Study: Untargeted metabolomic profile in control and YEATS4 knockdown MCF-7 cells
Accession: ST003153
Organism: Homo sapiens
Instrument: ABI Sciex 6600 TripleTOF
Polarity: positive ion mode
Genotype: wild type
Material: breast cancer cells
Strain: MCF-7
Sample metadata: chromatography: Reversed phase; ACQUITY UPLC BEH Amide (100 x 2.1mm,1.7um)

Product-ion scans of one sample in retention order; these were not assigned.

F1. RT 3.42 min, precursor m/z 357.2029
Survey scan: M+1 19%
72.0819 / 1000
77.0766 / 25
87.9525 / 25
89.1082 / 772
98.9774 / 74
115.0437 / 25
136.0718 / 25
137.0572 / 98
147.0607 / 25
149.9413 / 25
161.0965 / 25
176.0106 / 49
177.2133 / 25
191.9993 / 25
195.9668 / 25
199.1510 / 25
202.2330 / 25
214.9643 / 49
256.9745 / 74
257.9780 / 49
296.9569 / 49
315.9650 / 49

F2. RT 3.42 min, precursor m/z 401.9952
67.0552 / 250
72.0819 / 500
89.1082 / 500
98.9760 / 250
120.1396 / 250
124.0935 / 250
133.0575 / 250
137.0457 / 500
146.1146 / 250
159.0305 / 750
212.9600 / 250
231.0268 / 250
231.8906 / 250
238.9719 / 250
241.0883 / 250
251.2484 / 250
254.8970 / 250
256.9790 / 500
257.9757 / 250
291.0724 / 500
319.9922 / 1000
340.9311 / 500

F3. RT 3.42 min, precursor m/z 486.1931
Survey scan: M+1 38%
49.9299 / 250
104.0949 / 250
107.0958 / 250
108.9538 / 250
119.0422 / 250
137.0473 / 500
145.0802 / 750
199.1490 / 500
201.9753 / 250
212.9312 / 250
218.1056 / 1000
240.9792 / 250
243.2578 / 250
246.2105 / 250
250.2714 / 250
252.1759 / 250
253.2080 / 250
256.1393 / 500
270.2257 / 250
294.9840 / 250
306.8979 / 250
384.9620 / 500

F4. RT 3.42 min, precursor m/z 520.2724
45.0419 / 95
52.9576 / 95
80.8680 / 95
99.9375 / 95
110.8810 / 95
118.1332 / 95
136.8204 / 95
197.7988 / 95
201.0436 / 95
205.9109 / 95
233.9819 / 95
234.9395 / 95
242.9971 / 95
252.1804 / 1000
253.1409 / 95
256.9722 / 190
288.2094 / 95
293.1765 / 95
304.2177 / 95
308.3621 / 95
328.6783 / 95
333.3318 / 95

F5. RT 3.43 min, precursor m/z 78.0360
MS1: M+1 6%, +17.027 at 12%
41.0207 / 857
41.7067 / 1000
42.0396 / 857
43.0184 / 1000
44.6194 / 1000
45.3735 / 1000
45.9843 / 857
48.5043 / 1000
49.0461 / 857
50.6015 / 1000
52.0371 / 857
52.9330 / 857
54.9061 / 857
56.2229 / 1000
56.9873 / 857
58.6404 / 857
58.9000 / 857
61.6991 / 1000
62.3765 / 1000
71.2597 / 1000
72.8799 / 1000
73.8018 / 1000

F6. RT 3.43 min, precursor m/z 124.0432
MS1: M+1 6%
42.0350 / 244
52.0188 / 32
53.0405 / 140
78.0358 / 959
79.0434 / 52
80.0524 / 1000
106.0324 / 65
124.0434 / 306

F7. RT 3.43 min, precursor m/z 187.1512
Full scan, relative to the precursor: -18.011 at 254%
47.9713 / 60
53.0384 / 180
56.0533 / 559
59.0609 / 60
60.0565 / 60
65.0518 / 60
78.0358 / 1000
79.0446 / 120
80.0499 / 936
81.0514 / 120
83.0000 / 120
85.0496 / 60
89.0684 / 60
92.0871 / 60
95.0588 / 60
106.0353 / 120
106.8894 / 60
117.0603 / 60
124.0402 / 380
155.9072 / 60
159.1226 / 60
160.0636 / 120

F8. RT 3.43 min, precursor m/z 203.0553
41.9476 / 200
56.0502 / 200
56.9693 / 200
58.9950 / 800
76.0425 / 200
80.0348 / 200
81.0451 / 200
81.8886 / 200
82.0565 / 200
82.9988 / 400
84.0017 / 200
86.9904 / 400
88.0263 / 200
99.0572 / 400
100.0232 / 1000
101.0067 / 400
101.1409 / 200
101.9723 / 200
116.0150 / 400
125.0204 / 400
143.0291 / 400
157.0781 / 400

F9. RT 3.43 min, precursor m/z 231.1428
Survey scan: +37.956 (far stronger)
43.0202 / 200
44.0495 / 200
57.0680 / 200
72.0508 / 400
78.1091 / 200
80.9211 / 200
86.0987 / 1000
86.9275 / 200
128.0430 / 200
132.1044 / 200
139.1514 / 200
153.0531 / 171
154.9349 / 171
155.1764 / 200
156.0248 / 171
157.0059 / 200
158.9366 / 171
159.0411 / 171
159.1475 / 171
159.8947 / 171
161.8358 / 171
213.9969 / 400

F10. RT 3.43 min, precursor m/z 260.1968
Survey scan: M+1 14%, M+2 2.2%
60.0815 / 52
71.0878 / 24
85.0301 / 1000
98.9774 / 251
201.1173 / 21

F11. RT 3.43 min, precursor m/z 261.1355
60.0815 / 32
85.0301 / 1000
86.0335 / 509
97.0145 / 32
98.9788 / 121
99.9797 / 32
102.9724 / 48
144.1018 / 32
198.0914 / 32
226.0934 / 32

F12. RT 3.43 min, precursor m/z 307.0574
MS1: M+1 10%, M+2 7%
46.0682 / 200
59.0609 / 200
71.0487 / 200
85.0288 / 400
86.0009 / 200
90.8773 / 200
98.9844 / 200
100.1019 / 400
109.0036 / 200
125.0000 / 200
133.9457 / 200
141.9789 / 200
149.9137 / 200
168.9931 / 200
175.0126 / 800
176.2045 / 200
180.0270 / 200
183.0015 / 200
208.9490 / 200
211.9992 / 200
225.0170 / 1000
243.0299 / 600

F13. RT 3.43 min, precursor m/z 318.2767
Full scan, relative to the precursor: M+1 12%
42.0341 / 333
59.0630 / 333
69.0655 / 333
73.9141 / 333
81.0400 / 333
88.0764 / 1000
98.9774 / 666
102.0986 / 333
106.0917 / 333
118.8936 / 333
132.8906 / 333
136.0980 / 333
147.0777 / 333
148.0902 / 666
169.1338 / 333
186.0061 / 333
194.0436 / 333
225.0064 / 666
238.2707 / 666
256.9722 / 1000
295.0106 / 666
300.2646 / 1000

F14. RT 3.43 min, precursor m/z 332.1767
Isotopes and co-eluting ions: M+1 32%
53.0630 / 41
67.0540 / 41
84.0674 / 41
85.0314 / 83
86.0987 / 124
91.0556 / 41
93.0729 / 41
95.0889 / 41
98.9774 / 83
106.0859 / 41
109.1108 / 41
109.8976 / 41
111.0571 / 41
123.9792 / 41
132.1141 / 41
139.0735 / 83
159.0340 / 1000
195.0864 / 83
200.1757 / 83
228.9105 / 83
229.1679 / 83
318.2800 / 83

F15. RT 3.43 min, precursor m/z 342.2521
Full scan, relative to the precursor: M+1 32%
70.0630 / 373
73.0768 / 373
74.0979 / 373
77.0853 / 186
86.0987 / 279
98.9788 / 688
99.0935 / 186
114.0975 / 93
120.1011 / 93
124.8476 / 93
125.1635 / 93
137.0490 / 279
151.0671 / 93
151.9614 / 93
154.1173 / 93
159.0305 / 186
174.9048 / 93
183.1593 / 186
184.1764 / 93
215.9565 / 186
240.9945 / 1000
259.9478 / 186

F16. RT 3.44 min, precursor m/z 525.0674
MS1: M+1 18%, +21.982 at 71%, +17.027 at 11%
40.9748 / 333
42.0050 / 333
52.9024 / 333
72.0473 / 333
98.9858 / 333
111.0512 / 333
143.1098 / 333
167.1802 / 333
174.0379 / 333
184.9668 / 333
197.1530 / 667
212.1445 / 333
218.7848 / 333
229.1615 / 333
240.9945 / 333
241.8308 / 333
242.9642 / 333
250.8698 / 333
254.2624 / 333
333.0060 / 667
381.0427 / 667
465.0459 / 1000

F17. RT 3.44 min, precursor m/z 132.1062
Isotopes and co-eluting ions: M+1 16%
41.0387 / 428
41.9831 / 428
44.9871 / 500
46.9952 / 428
47.9440 / 428
48.0512 / 428
50.9820 / 428
53.0312 / 428
56.9555 / 428
59.0479 / 500
62.9315 / 1000
63.0955 / 428
64.0345 / 428
67.0367 / 428
68.0427 / 500
69.0690 / 428
71.0297 / 428
72.0460 / 500
78.0432 / 500
94.0243 / 500
98.9410 / 500
114.9200 / 500

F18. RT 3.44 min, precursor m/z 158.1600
43.0193 / 145
54.0337 / 145
54.9904 / 290
55.9828 / 145
56.9661 / 290
57.0775 / 145
57.9354 / 290
58.0660 / 435
62.9271 / 145
67.0563 / 145
69.0725 / 145
70.0665 / 290
71.0487 / 145
71.9542 / 290
72.0806 / 290
73.9781 / 145
84.0854 / 145
85.0638 / 435
86.0882 / 145
95.0889 / 145
98.1013 / 145
98.9774 / 1000

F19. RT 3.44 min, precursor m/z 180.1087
44.0522 / 39
45.0343 / 157
50.9680 / 39
55.0582 / 39
56.9640 / 157
73.0671 / 39
80.0549 / 39
81.0197 / 39
93.0633 / 157
94.0706 / 79
104.9238 / 79
107.0870 / 79
108.0826 / 1000
120.0856 / 79
134.1035 / 196
135.1127 / 79
137.1114 / 79
138.0576 / 79
147.0742 / 79
164.0728 / 118
165.0789 / 157
180.1060 / 510

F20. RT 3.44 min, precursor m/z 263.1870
56.9618 / 250
70.0489 / 250
82.9910 / 250
93.9317 / 250
98.9732 / 250
101.0123 / 250
104.9944 / 1000
105.9903 / 250
108.0826 / 500
108.9097 / 250
113.0909 / 250
115.0255 / 250
127.0746 / 250
134.0823 / 250
142.9786 / 250
144.0730 / 250
147.0487 / 250
149.0854 / 250
161.9877 / 250
189.1472 / 250
232.0916 / 750
245.1684 / 500

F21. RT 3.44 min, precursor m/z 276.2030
46.0662 / 667
56.9512 / 333
63.0275 / 333
86.0961 / 1000
98.9830 / 333
100.0330 / 333
105.0001 / 333
111.9311 / 333
113.1327 / 333
117.1058 / 333
129.1185 / 333
131.0484 / 333
132.0171 / 333
140.8824 / 333
150.0255 / 333
158.0801 / 333
161.0714 / 333
162.0647 / 333
166.1677 / 333
170.0763 / 333
185.1158 / 333
191.1394 / 333

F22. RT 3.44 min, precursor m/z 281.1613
43.9143 / 333
58.0746 / 333
60.0445 / 333
68.0554 / 333
72.0818 / 1000
86.0204 / 333
89.9965 / 333
98.9760 / 667
101.0730 / 333
108.0694 / 333
110.0006 / 333
112.9071 / 333
123.0482 / 667
136.0652 / 1000
143.0441 / 667
149.0287 / 667
150.0341 / 667
151.0342 / 1000
154.9365 / 667
194.9332 / 667
198.9942 / 667
275.7191 / 667

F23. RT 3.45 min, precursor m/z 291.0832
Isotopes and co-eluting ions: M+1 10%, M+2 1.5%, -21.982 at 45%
159.0321 / 1000

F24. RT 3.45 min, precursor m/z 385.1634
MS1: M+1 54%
51.8972 / 90
59.0608 / 90
71.0617 / 90
75.0554 / 269
112.8698 / 90
117.0693 / 359
131.0355 / 90
137.0522 / 90
157.0569 / 90
159.0321 / 1000
182.9709 / 90
191.9271 / 90
208.9001 / 90
220.9727 / 179
221.1274 / 90
223.1466 / 90
234.0699 / 90
235.0147 / 179
243.0034 / 90
254.1323 / 90
256.9833 / 90
295.2156 / 269

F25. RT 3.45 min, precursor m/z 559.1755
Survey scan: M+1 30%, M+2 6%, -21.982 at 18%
159.0303 / 396
291.0817 / 1000

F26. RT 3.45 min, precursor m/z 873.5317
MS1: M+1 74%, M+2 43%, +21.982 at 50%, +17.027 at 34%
64.0694 / 400
159.0303 / 800
185.8144 / 200
193.0619 / 200
196.8826 / 200
202.9930 / 200
207.8493 / 200
208.9123 / 200
209.8559 / 200
211.1119 / 200
211.9131 / 200
215.7478 / 200
219.2422 / 200
263.0360 / 200
284.9830 / 200
288.2402 / 200
291.0841 / 1000
306.2063 / 200
321.8802 / 200
328.0796 / 200
547.5098 / 1000
814.0137 / 400

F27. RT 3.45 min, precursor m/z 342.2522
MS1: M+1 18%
56.9162 / 400
70.0689 / 800
74.1015 / 200
91.8929 / 200
98.9802 / 600
99.9543 / 200
120.8939 / 200
130.1169 / 200
137.0489 / 400
164.8604 / 200
183.1668 / 400
196.9496 / 400
202.1329 / 200
211.9376 / 200
213.0788 / 200
214.9641 / 200
229.1592 / 200
238.9761 / 200
240.9987 / 1000
242.7363 / 200
243.9091 / 200
245.1904 / 200

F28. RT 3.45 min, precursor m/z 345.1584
41.0153 / 200
43.9795 / 200
46.9518 / 200
48.9870 / 200
56.0491 / 200
70.0689 / 200
73.0755 / 200
98.9788 / 400
104.9929 / 800
109.9049 / 200
130.9358 / 600
134.0986 / 200
136.0783 / 1000
137.1740 / 200
140.0745 / 200
141.9821 / 200
172.9160 / 200
183.0147 / 200
197.7670 / 200
199.9748 / 200
200.9339 / 200
218.9634 / 200

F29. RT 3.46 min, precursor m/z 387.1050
59.0608 / 400
72.0782 / 400
119.0575 / 200
123.0451 / 200
132.1511 / 200
136.0652 / 1000
137.0703 / 400
146.9226 / 200
164.2079 / 200
165.8508 / 200
171.1612 / 600
176.0720 / 400
189.1240 / 200
190.1362 / 200
199.1509 / 400
202.0790 / 200
207.9891 / 200
211.8538 / 200
225.9538 / 200
229.2677 / 200
239.0760 / 200
304.9165 / 400

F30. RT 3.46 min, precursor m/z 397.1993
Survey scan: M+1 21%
59.0630 / 64
84.0841 / 64
128.1065 / 32
129.1058 / 959
134.1214 / 32
136.0668 / 32
137.0489 / 1000
139.1662 / 32
140.1843 / 32
165.9648 / 32
180.9879 / 32
191.2268 / 32
192.0985 / 32
211.8988 / 32
214.9600 / 32
219.7502 / 32
226.0594 / 32
227.9333 / 32
253.9800 / 64
256.9698 / 160
270.9213 / 64
327.0317 / 64

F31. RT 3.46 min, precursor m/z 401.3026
42.0632 / 333
115.0888 / 667
116.0754 / 333
127.8330 / 333
129.1074 / 1000
132.9051 / 667
133.0590 / 333
134.0579 / 333
137.0472 / 667
142.0424 / 333
167.9223 / 333
169.1008 / 333
170.7992 / 333
172.1131 / 667
175.0776 / 333
185.1330 / 333
256.9765 / 667
260.9773 / 667
279.9779 / 667
302.8122 / 667
314.9139 / 667
375.4639 / 667

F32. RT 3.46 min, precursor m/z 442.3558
138.8464 / 140
140.0646 / 70
142.0877 / 70
158.0995 / 140
159.0339 / 433
162.1631 / 70
163.8011 / 70
169.0624 / 70
171.2090 / 70
174.0452 / 1000
175.1222 / 70
176.1260 / 70
177.0879 / 70
214.9559 / 140
256.9810 / 140
257.9755 / 140
266.0739 / 140
291.0793 / 210
327.0038 / 140
363.7571 / 140
372.0161 / 140
442.3597 / 397

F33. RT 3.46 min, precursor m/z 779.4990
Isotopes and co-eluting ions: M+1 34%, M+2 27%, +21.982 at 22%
170.1166 / 250
174.0544 / 250
177.1982 / 250
182.8303 / 250
184.0885 / 1000
185.0738 / 250
186.9752 / 250
218.9156 / 250
226.7848 / 250
227.2400 / 250
231.8198 / 250
236.7350 / 250
241.2693 / 250
243.9925 / 250
246.8171 / 250
252.1623 / 250
373.3998 / 500
692.4573 / 500
701.5363 / 750
719.9773 / 500
721.9131 / 500
735.5135 / 500

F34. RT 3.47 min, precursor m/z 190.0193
56.9641 / 500
64.9442 / 500
67.0978 / 500
77.9564 / 500
106.0687 / 500
111.9476 / 500
118.0676 / 1000
121.0410 / 500
129.1459 / 500
134.0597 / 428
134.9284 / 428
135.0787 / 428
137.8251 / 428
138.0149 / 500
141.0679 / 428
141.8602 / 428
144.1137 / 500
145.0820 / 500
148.9089 / 500
155.0715 / 500
173.0716 / 1000
184.9842 / 500

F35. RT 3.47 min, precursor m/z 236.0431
54.9738 / 500
84.9162 / 500
85.0237 / 500
89.0513 / 500
98.9747 / 500
104.9744 / 500
113.0626 / 500
123.0703 / 500
124.1233 / 1000
134.9725 / 500
136.0687 / 500
137.8614 / 1000
153.1141 / 500
154.0598 / 500
161.9755 / 500
163.0343 / 1000
171.0604 / 500
172.8812 / 500
173.0956 / 500
181.0922 / 500
194.9610 / 500
208.0847 / 500

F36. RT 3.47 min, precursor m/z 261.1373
56.9662 / 64
60.0435 / 96
71.9543 / 64
85.0289 / 1000
86.0362 / 191
95.0904 / 64
97.0145 / 64
98.9789 / 425
99.9826 / 96
100.0866 / 64
101.9525 / 64
102.0575 / 64
102.9725 / 159
105.0032 / 64
111.0098 / 64
121.0673 / 64
132.0125 / 322
137.0458 / 159
141.0445 / 64
155.0610 / 64
198.0995 / 64
261.1412 / 64

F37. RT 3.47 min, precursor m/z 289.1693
56.0523 / 172
107.0843 / 57
109.1021 / 114
109.9935 / 57
112.0473 / 57
112.8714 / 57
114.9865 / 57
122.0931 / 57
123.8370 / 57
127.0511 / 57
130.1733 / 57
132.0609 / 57
133.1014 / 57
136.0654 / 1000
146.9177 / 114
170.8031 / 114
175.0109 / 286
226.0873 / 114
228.9129 / 172
244.1444 / 114
266.0904 / 114
270.9287 / 114

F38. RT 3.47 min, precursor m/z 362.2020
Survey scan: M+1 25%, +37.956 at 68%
88.0778 / 400
104.0563 / 400
112.0666 / 400
119.0976 / 400
124.1124 / 200
125.8973 / 200
127.0875 / 200
129.0661 / 200
130.0739 / 200
136.0703 / 400
142.0996 / 200
145.0736 / 200
146.0621 / 200
147.0830 / 1000
150.0946 / 200
151.9910 / 400
154.1872 / 200
154.9105 / 200
172.9570 / 400
260.9687 / 800
273.9373 / 400
347.3002 / 400

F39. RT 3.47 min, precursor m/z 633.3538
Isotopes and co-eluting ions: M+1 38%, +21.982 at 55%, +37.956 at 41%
141.1730 / 163
142.1298 / 163
150.0378 / 163
157.1540 / 163
160.7971 / 163
200.8605 / 163
202.1632 / 163
202.8532 / 163
220.7643 / 326
224.1452 / 326
244.2234 / 163
258.1498 / 163
258.3033 / 163
259.9979 / 163
287.1608 / 488
356.1746 / 1000
374.1938 / 326
436.3129 / 326
455.2428 / 814
473.2682 / 326
539.4673 / 326
544.3058 / 326

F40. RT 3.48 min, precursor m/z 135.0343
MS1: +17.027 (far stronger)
41.9831 / 857
43.0009 / 857
44.9203 / 857
45.9643 / 1000
46.9625 / 857
48.0619 / 857
48.9123 / 857
51.0343 / 857
53.0722 / 857
57.9056 / 857
60.9091 / 857
67.0138 / 857
68.0045 / 1000
69.0481 / 857
81.0515 / 1000
88.0383 / 1000
93.0472 / 1000
97.9456 / 1000
107.0639 / 1000
111.1165 / 1000
117.0467 / 1000
125.1321 / 1000

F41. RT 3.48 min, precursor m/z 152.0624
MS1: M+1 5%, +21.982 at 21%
43.0304 / 58
55.0291 / 45
80.0248 / 35
82.0413 / 60
93.0106 / 24
107.0363 / 55
109.0522 / 30
110.0377 / 461
134.0483 / 32
135.0346 / 1000
152.0603 / 111

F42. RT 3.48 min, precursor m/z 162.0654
43.0193 / 27
44.0495 / 54
44.9816 / 27
46.9962 / 81
55.0280 / 27
56.0513 / 108
70.0690 / 135
73.0144 / 173
75.0275 / 54
80.0286 / 81
82.0439 / 54
85.0289 / 54
90.0420 / 54
93.0120 / 54
107.0668 / 81
110.0377 / 499
117.0437 / 54
134.0760 / 135
135.0329 / 1000
152.0621 / 135
153.0463 / 81
162.0685 / 54

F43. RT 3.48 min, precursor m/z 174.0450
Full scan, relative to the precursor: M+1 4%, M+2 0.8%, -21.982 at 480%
44.0169 / 125
55.0551 / 249
61.9190 / 125
63.0398 / 125
70.0678 / 249
73.0192 / 125
77.0422 / 249
84.0830 / 125
93.0065 / 125
97.0049 / 125
108.0842 / 125
110.1040 / 125
115.1554 / 107
116.9266 / 107
119.0715 / 125
126.9212 / 107
128.1162 / 125
128.9447 / 107
130.0675 / 1000
134.0483 / 125
156.9092 / 125
157.0871 / 125

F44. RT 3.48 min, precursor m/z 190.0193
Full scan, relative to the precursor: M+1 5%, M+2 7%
55.0551 / 500
66.9183 / 500
98.9803 / 500
118.0646 / 500
120.0011 / 500
130.0723 / 500
131.0583 / 500
131.9640 / 428
132.1061 / 428
132.9134 / 428
133.0836 / 428
133.9605 / 428
136.0572 / 428
136.1736 / 1000
138.8235 / 500
139.1830 / 428
140.9143 / 428
142.0410 / 428
152.9576 / 500
155.0680 / 500
172.0599 / 500
173.0771 / 500

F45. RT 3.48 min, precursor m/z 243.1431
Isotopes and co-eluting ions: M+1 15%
44.0505 / 82
57.0564 / 82
67.0506 / 82
84.0443 / 1000
86.0962 / 945
97.0519 / 165
98.9761 / 329
99.9797 / 165
100.9814 / 165
102.9739 / 247
111.0676 / 82
118.0844 / 82
129.0724 / 82
132.1061 / 165
135.0901 / 82
136.8304 / 82
144.0918 / 82
146.1657 / 82
154.9438 / 82
161.0860 / 82
162.9912 / 82
183.2204 / 82

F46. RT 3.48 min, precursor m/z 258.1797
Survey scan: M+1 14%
54.9895 / 34
57.0341 / 34
58.0672 / 34
60.0838 / 101
69.0773 / 34
74.0012 / 34
79.9419 / 34
85.0315 / 905
97.0699 / 34
98.9775 / 1000
99.9826 / 101
112.9282 / 68
121.0518 / 34
129.0836 / 34
130.9344 / 34
139.8420 / 34
144.1086 / 135
155.0347 / 68
156.0794 / 34
156.9427 / 34
172.9477 / 68
197.9156 / 34

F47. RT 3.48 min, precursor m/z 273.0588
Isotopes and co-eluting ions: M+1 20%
43.0618 / 250
44.9985 / 250
48.0132 / 500
57.9890 / 250
66.0338 / 250
75.0239 / 250
85.0406 / 250
89.0871 / 250
98.9761 / 1000
104.0721 / 1000
122.0853 / 750
123.0593 / 250
136.9159 / 250
144.9568 / 250
152.0638 / 1000
154.9402 / 250
155.9530 / 250
172.9015 / 250
175.8616 / 250
182.9827 / 250
190.9183 / 500
212.9294 / 500

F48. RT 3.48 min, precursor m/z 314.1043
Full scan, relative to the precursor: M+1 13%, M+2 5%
41.0396 / 30
46.0653 / 44
97.0325 / 195
103.0224 / 30
136.0637 / 512
137.0524 / 1000
143.0242 / 30
163.0558 / 30
164.0713 / 44
178.0826 / 30
179.0442 / 30
209.1463 / 30

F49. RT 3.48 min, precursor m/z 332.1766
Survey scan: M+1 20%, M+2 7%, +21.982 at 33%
45.9367 / 250
67.0403 / 250
85.0315 / 250
86.0923 / 250
97.0145 / 750
98.9789 / 250
111.0839 / 250
121.1044 / 250
122.9237 / 250
130.1075 / 250
136.0654 / 750
137.0508 / 1000
151.0327 / 250
152.0656 / 250
154.1279 / 1000
159.0324 / 750
164.0695 / 250
172.9163 / 250
174.0455 / 500
177.0788 / 750
183.1215 / 250
332.1785 / 500

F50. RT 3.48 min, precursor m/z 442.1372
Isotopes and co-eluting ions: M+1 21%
41.9986 / 21
48.9713 / 21
55.0833 / 21
63.0577 / 21
91.8675 / 21
99.8884 / 21
110.0347 / 21
145.8482 / 21
159.0324 / 372
174.0455 / 1000
188.1033 / 21
190.1268 / 21
190.8620 / 21
197.9176 / 21
209.9520 / 21
211.7846 / 21
214.9212 / 21
217.8568 / 21
226.9693 / 21
242.9557 / 21
256.9747 / 84
291.0846 / 119

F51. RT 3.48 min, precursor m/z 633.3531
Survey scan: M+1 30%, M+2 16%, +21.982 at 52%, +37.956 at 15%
42.0378 / 250
60.9804 / 250
86.0949 / 250
87.0180 / 250
159.0324 / 500
161.0681 / 250
174.0455 / 500
183.1119 / 500
184.0869 / 250
192.0579 / 250
192.2254 / 250
287.1561 / 750
291.0798 / 250
352.9039 / 500
356.1772 / 1000
374.1938 / 250
395.9619 / 250
396.3591 / 250
406.4192 / 250
455.2698 / 500
544.2960 / 500
598.1714 / 500

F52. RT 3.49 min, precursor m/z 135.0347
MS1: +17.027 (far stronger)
42.0542 / 500
43.0295 / 500
47.0241 / 428
48.0541 / 428
52.8973 / 428
53.0149 / 1000
55.8936 / 428
56.9184 / 428
58.0639 / 428
58.9238 / 428
61.0682 / 428
63.8963 / 428
65.0190 / 500
67.0161 / 428
69.9314 / 428
71.0452 / 428
80.0273 / 500
93.0391 / 500
107.0552 / 500
113.9805 / 500
116.9190 / 500
120.9281 / 500

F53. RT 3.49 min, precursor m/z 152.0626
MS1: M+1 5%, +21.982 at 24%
43.0295 / 50
55.0301 / 45
80.0261 / 30
82.0426 / 57
107.0392 / 37
109.0536 / 22
110.0377 / 472
134.0500 / 29
135.0345 / 1000
152.0621 / 120

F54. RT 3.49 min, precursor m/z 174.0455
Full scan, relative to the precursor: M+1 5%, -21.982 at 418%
55.0312 / 68
69.0703 / 34
74.9363 / 34
80.0273 / 34
82.0464 / 68
93.0106 / 51
107.0392 / 51
109.0521 / 68
110.0391 / 736
130.0755 / 51
134.0467 / 34
135.0362 / 1000
152.0603 / 91

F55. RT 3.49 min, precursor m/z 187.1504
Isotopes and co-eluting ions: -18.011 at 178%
45.0560 / 171
47.9977 / 171
55.0551 / 400
56.0513 / 1000
56.9651 / 171
74.0605 / 200
79.0622 / 200
81.0477 / 200
83.0603 / 200
84.0675 / 200
86.0010 / 200
88.0304 / 200
104.9686 / 200
114.0135 / 400
116.0544 / 200
118.0371 / 200
123.0812 / 200
136.0391 / 200
147.0779 / 200
153.0567 / 200
155.0645 / 200
170.0875 / 200

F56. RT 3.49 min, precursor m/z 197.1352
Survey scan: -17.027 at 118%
46.0653 / 87
109.0551 / 26
110.0391 / 171
135.0345 / 442
152.0603 / 1000

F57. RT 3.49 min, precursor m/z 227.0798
44.0318 / 74
68.0509 / 74
75.9715 / 74
81.0768 / 74
82.0452 / 74
84.9887 / 74
98.9817 / 149
100.9348 / 74
102.9696 / 149
108.0550 / 74
109.0932 / 74
110.0406 / 298
112.0116 / 74
113.0029 / 298
121.0672 / 74
123.0858 / 74
124.9797 / 74
126.0314 / 74
128.1115 / 74
135.0345 / 663
142.0611 / 74
152.0603 / 1000

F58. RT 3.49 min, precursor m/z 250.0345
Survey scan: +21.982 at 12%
40.9730 / 41
43.0184 / 41
55.9798 / 41
62.9997 / 41
65.9664 / 41
69.0726 / 41
69.9349 / 41
72.0712 / 41
82.0312 / 41
85.0328 / 41
88.0066 / 41
98.9775 / 781
101.0619 / 82
119.0423 / 82
135.0411 / 82
147.0012 / 123
152.0638 / 315
171.9991 / 123
172.9810 / 82
190.0086 / 1000
208.0178 / 164
250.0338 / 82

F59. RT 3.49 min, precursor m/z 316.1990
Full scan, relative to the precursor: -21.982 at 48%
46.0673 / 250
54.9540 / 250
78.0384 / 250
96.8928 / 250
97.0298 / 500
98.9789 / 1000
118.9059 / 250
134.0581 / 250
136.0703 / 500
137.0836 / 250
139.0520 / 250
147.0029 / 500
149.0547 / 250
152.0638 / 250
165.0719 / 500
170.9795 / 250
172.9496 / 250
183.1157 / 250
190.0144 / 750
195.8706 / 250
196.9578 / 250
214.9747 / 500

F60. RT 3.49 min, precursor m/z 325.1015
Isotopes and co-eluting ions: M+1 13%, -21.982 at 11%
174.0436 / 1000

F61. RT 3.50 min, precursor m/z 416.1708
53.0129 / 33
101.0647 / 67
129.0549 / 133
130.0546 / 33
135.8753 / 33
136.0605 / 284
152.0569 / 67
174.0454 / 1000
178.0714 / 67
188.8596 / 33
190.0493 / 33
191.0853 / 33
198.9668 / 67
205.0489 / 33
212.0996 / 33
215.1870 / 33
217.0920 / 100
235.0948 / 67
247.1090 / 133
254.9466 / 67
257.9782 / 133
265.1124 / 304

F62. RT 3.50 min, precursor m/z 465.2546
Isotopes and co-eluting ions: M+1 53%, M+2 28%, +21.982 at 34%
72.9940 / 500
89.1070 / 500
96.0783 / 500
98.0443 / 500
99.1342 / 500
129.0549 / 500
133.0819 / 500
136.0654 / 500
136.8221 / 500
155.9618 / 500
164.1055 / 500
174.0436 / 500
180.9825 / 500
188.9118 / 500
209.8685 / 500
211.1102 / 1000
215.9670 / 500
219.0740 / 500
223.9727 / 500
265.1147 / 1000
286.0378 / 1000
328.3857 / 1000

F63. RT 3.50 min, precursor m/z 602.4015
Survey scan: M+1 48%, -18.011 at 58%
45.0494 / 500
48.0561 / 500
90.0393 / 500
111.8406 / 500
128.0192 / 500
132.8421 / 500
168.7997 / 500
177.1817 / 500
180.9523 / 500
215.1479 / 500
245.1137 / 500
271.8223 / 500
287.9186 / 500
296.8361 / 500
298.0286 / 500
302.9471 / 500
314.7947 / 500
332.7704 / 500
340.8716 / 500
359.0448 / 500
372.1766 / 500
550.2566 / 1000
